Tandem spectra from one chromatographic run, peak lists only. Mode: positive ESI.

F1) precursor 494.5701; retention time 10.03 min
* (89.058, 3)
* (98.983, 7)
* (119.088, 5)
* (137.064, 3)
* (152.010, 3)
* (209.118, 3)
* (232.091, 2)
* (270.320, 5)
* (314.316, 6)
* (433.003, 2)
* (453.340, 5)
* (457.349, 2)
* (492.565, 4)
* (494.565, 100)

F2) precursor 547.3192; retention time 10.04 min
* (124.937, 19)
* (217.029, 8)
* (230.013, 8)
* (264.267, 8)
* (282.287, 8)
* (283.099, 9)
* (306.145, 9)
* (430.273, 10)
* (479.322, 100)
* (480.284, 13)
* (480.326, 24)
* (543.889, 10)
* (545.367, 23)
* (545.405, 21)

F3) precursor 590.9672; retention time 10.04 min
* (99.118, 50)
* (101.104, 43)
* (183.210, 54)
* (311.331, 45)
* (312.259, 35)
* (487.327, 37)
* (545.366, 56)
* (582.462, 45)
* (587.413, 46)
* (587.540, 100)
* (588.394, 35)
* (588.555, 52)
* (589.367, 89)
* (589.439, 72)

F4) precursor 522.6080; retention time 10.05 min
* (170.029, 16)
* (207.108, 14)
* (245.111, 17)
* (279.086, 16)
* (285.290, 17)
* (355.264, 15)
* (426.477, 16)
* (435.328, 15)
* (479.321, 100)
* (479.401, 17)
* (480.345, 25)
* (481.341, 16)
* (481.364, 17)
* (520.560, 14)

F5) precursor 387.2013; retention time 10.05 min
* (91.051, 11)
* (97.063, 6)
* (97.102, 9)
* (341.188, 11)
* (342.190, 5)
* (372.247, 10)
* (385.256, 31)
* (385.289, 13)
* (385.387, 6)
* (387.200, 100)

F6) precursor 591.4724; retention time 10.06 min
* (81.034, 92)
* (85.103, 88)
* (113.134, 78)
* (169.208, 51)
* (233.184, 90)
* (285.107, 51)
* (311.338, 49)
* (312.760, 71)
* (495.416, 51)
* (588.417, 56)
* (588.484, 62)
* (588.576, 92)
* (589.392, 71)
* (589.429, 100)

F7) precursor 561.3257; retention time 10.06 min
* (98.985, 12)
* (125.069, 10)
* (135.116, 9)
* (196.106, 8)
* (282.273, 11)
* (310.306, 16)
* (479.324, 13)
* (521.281, 9)
* (539.011, 9)
* (546.513, 14)
* (559.378, 100)
* (559.506, 16)
* (559.542, 16)
* (561.331, 69)

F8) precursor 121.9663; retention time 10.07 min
* (105.072, 3)
* (121.967, 100)

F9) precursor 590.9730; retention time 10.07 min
* (85.105, 35)
* (99.117, 64)
* (197.223, 44)
* (341.286, 36)
* (369.378, 30)
* (447.298, 27)
* (543.685, 35)
* (582.459, 72)
* (587.556, 100)
* (588.380, 39)
* (588.422, 28)
* (588.522, 29)
* (589.350, 45)
* (589.427, 96)

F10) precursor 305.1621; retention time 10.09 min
* (91.055, 14)
* (92.055, 7)
* (158.966, 5)
* (168.034, 4)
* (190.017, 9)
* (212.240, 16)
* (213.240, 5)
* (259.005, 5)
* (264.988, 4)
* (305.158, 100)

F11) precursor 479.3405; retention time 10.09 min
* (98.985, 60)
* (124.933, 22)
* (134.079, 31)
* (142.950, 24)
* (169.200, 24)
* (176.064, 28)
* (190.017, 26)
* (310.970, 23)
* (311.109, 30)
* (311.135, 100)
* (312.153, 35)
* (331.987, 32)
* (470.941, 29)
* (477.330, 32)

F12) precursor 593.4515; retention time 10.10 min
* (81.028, 1)
* (113.137, 1)
* (117.095, 1)
* (197.110, 1)
* (253.289, 1)
* (275.224, 1)
* (312.336, 1)
* (374.252, 1)
* (486.882, 1)
* (582.486, 1)
* (590.354, 1)
* (590.382, 1)
* (590.979, 1)
* (593.451, 100)

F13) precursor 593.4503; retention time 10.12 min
* (81.028, 1)
* (85.101, 3)
* (113.132, 1)
* (311.336, 1)
* (312.259, 1)
* (336.251, 1)
* (369.376, 2)
* (428.365, 1)
* (547.264, 1)
* (582.992, 1)
* (590.431, 1)
* (591.375, 1)
* (591.467, 1)
* (593.451, 100)

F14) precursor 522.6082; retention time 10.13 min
* (87.044, 13)
* (187.159, 10)
* (270.318, 14)
* (271.320, 19)
* (453.343, 10)
* (466.076, 10)
* (479.240, 12)
* (479.324, 100)
* (480.331, 33)
* (481.339, 13)
* (487.431, 10)
* (488.506, 13)
* (520.537, 11)
* (520.578, 40)

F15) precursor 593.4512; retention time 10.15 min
* (81.031, 1)
* (127.146, 1)
* (253.290, 1)
* (310.315, 1)
* (341.285, 1)
* (341.308, 1)
* (369.369, 2)
* (413.325, 1)
* (506.350, 1)
* (582.956, 1)
* (585.514, 1)
* (590.342, 1)
* (591.385, 2)
* (593.452, 100)

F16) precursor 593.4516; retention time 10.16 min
* (81.030, 1)
* (85.099, 1)
* (115.152, 1)
* (117.089, 1)
* (169.198, 1)
* (175.130, 1)
* (253.286, 1)
* (311.326, 2)
* (312.268, 1)
* (369.371, 1)
* (370.374, 1)
* (590.429, 1)
* (590.979, 1)
* (593.453, 100)

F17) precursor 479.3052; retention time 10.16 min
* (98.985, 100)
* (124.934, 20)
* (133.089, 31)
* (137.060, 22)
* (142.954, 44)
* (228.266, 20)
* (229.070, 31)
* (305.204, 27)
* (307.199, 24)
* (311.052, 28)
* (311.146, 33)
* (411.012, 26)
* (474.509, 20)
* (477.279, 25)

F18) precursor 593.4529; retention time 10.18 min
* (81.030, 1)
* (85.101, 1)
* (113.132, 1)
* (117.092, 1)
* (141.167, 1)
* (155.180, 1)
* (311.326, 2)
* (369.384, 1)
* (563.374, 1)
* (590.436, 1)
* (590.992, 1)
* (591.380, 1)
* (591.470, 1)
* (593.451, 100)

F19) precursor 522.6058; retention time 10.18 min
* (228.187, 12)
* (270.319, 22)
* (330.842, 14)
* (343.254, 14)
* (447.094, 15)
* (479.323, 100)
* (480.334, 39)
* (480.956, 15)
* (509.407, 12)
* (519.271, 13)
* (520.310, 14)
* (520.384, 12)
* (520.481, 14)
* (520.586, 45)

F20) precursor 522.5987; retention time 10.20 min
* (82.931, 3)
* (104.986, 3)
* (117.068, 2)
* (183.175, 3)
* (296.312, 3)
* (405.217, 3)
* (407.366, 3)
* (439.303, 3)
* (477.505, 3)
* (479.325, 13)
* (480.339, 7)
* (483.011, 3)
* (520.584, 6)
* (522.599, 100)

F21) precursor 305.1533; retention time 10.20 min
* (87.976, 6)
* (91.054, 6)
* (113.060, 9)
* (168.036, 13)
* (188.031, 9)
* (190.022, 20)
* (303.150, 12)
* (305.157, 100)

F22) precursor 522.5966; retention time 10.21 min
* (82.947, 3)
* (190.025, 3)
* (217.046, 2)
* (226.950, 2)
* (251.218, 3)
* (283.176, 2)
* (299.150, 3)
* (343.189, 2)
* (464.967, 2)
* (479.322, 16)
* (480.322, 5)
* (480.373, 3)
* (520.584, 4)
* (522.596, 100)

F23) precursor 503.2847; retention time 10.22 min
* (149.025, 6)
* (268.183, 4)
* (414.277, 6)
* (421.969, 5)
* (437.193, 4)
* (457.271, 12)
* (480.819, 4)
* (500.283, 3)
* (501.340, 15)
* (501.378, 10)
* (503.288, 100)

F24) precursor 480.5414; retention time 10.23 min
* (95.088, 81)
* (100.992, 100)
* (114.135, 57)
* (124.939, 73)
* (140.078, 62)
* (141.101, 62)
* (169.040, 59)
* (199.154, 68)
* (283.184, 95)
* (283.284, 78)
* (284.178, 59)
* (304.979, 59)
* (319.176, 76)
* (337.183, 65)

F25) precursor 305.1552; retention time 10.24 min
* (104.007, 6)
* (151.013, 6)
* (168.039, 7)
* (170.030, 6)
* (190.000, 5)
* (190.015, 5)
* (212.235, 4)
* (213.240, 5)
* (222.980, 6)
* (268.152, 6)
* (303.159, 5)
* (305.158, 100)

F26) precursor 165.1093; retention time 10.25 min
* (83.062, 12)
* (84.047, 11)
* (122.069, 10)
* (123.098, 9)
* (124.087, 100)
* (125.078, 12)
* (131.060, 6)
* (147.080, 8)
* (147.092, 10)
* (148.087, 20)

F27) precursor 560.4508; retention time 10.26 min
* (87.055, 60)
* (262.243, 88)
* (369.102, 93)
* (372.237, 69)
* (386.360, 60)
* (400.320, 69)
* (430.384, 76)
* (470.314, 62)
* (515.319, 74)
* (519.247, 62)
* (521.268, 62)
* (557.413, 69)
* (558.438, 79)
* (560.458, 100)

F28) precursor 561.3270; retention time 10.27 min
* (125.085, 8)
* (144.082, 12)
* (165.095, 25)
* (165.114, 7)
* (170.958, 6)
* (283.272, 7)
* (457.281, 6)
* (515.311, 14)
* (516.320, 10)
* (558.400, 11)
* (559.384, 82)
* (559.517, 28)
* (559.607, 7)
* (561.323, 100)

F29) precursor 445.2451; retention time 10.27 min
* (80.946, 7)
* (134.116, 7)
* (135.118, 7)
* (151.093, 6)
* (222.974, 9)
* (341.192, 6)
* (399.237, 7)
* (413.328, 5)
* (443.021, 9)
* (443.301, 53)
* (443.331, 47)
* (445.244, 100)

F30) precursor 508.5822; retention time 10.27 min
* (198.173, 6)
* (255.284, 7)
* (272.253, 8)
* (284.329, 12)
* (311.227, 10)
* (321.244, 9)
* (341.230, 6)
* (374.305, 5)
* (387.260, 8)
* (438.187, 6)
* (465.299, 9)
* (490.407, 8)
* (505.344, 19)
* (508.584, 100)

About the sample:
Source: Homo sapiens
Instrument: maXis impact HD
Method: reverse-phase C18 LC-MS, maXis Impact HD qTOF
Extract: 90% ethanol-water
Material: stool (fecal swab)
Data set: American Gut Phase 1 - Metabolomics
MassIVE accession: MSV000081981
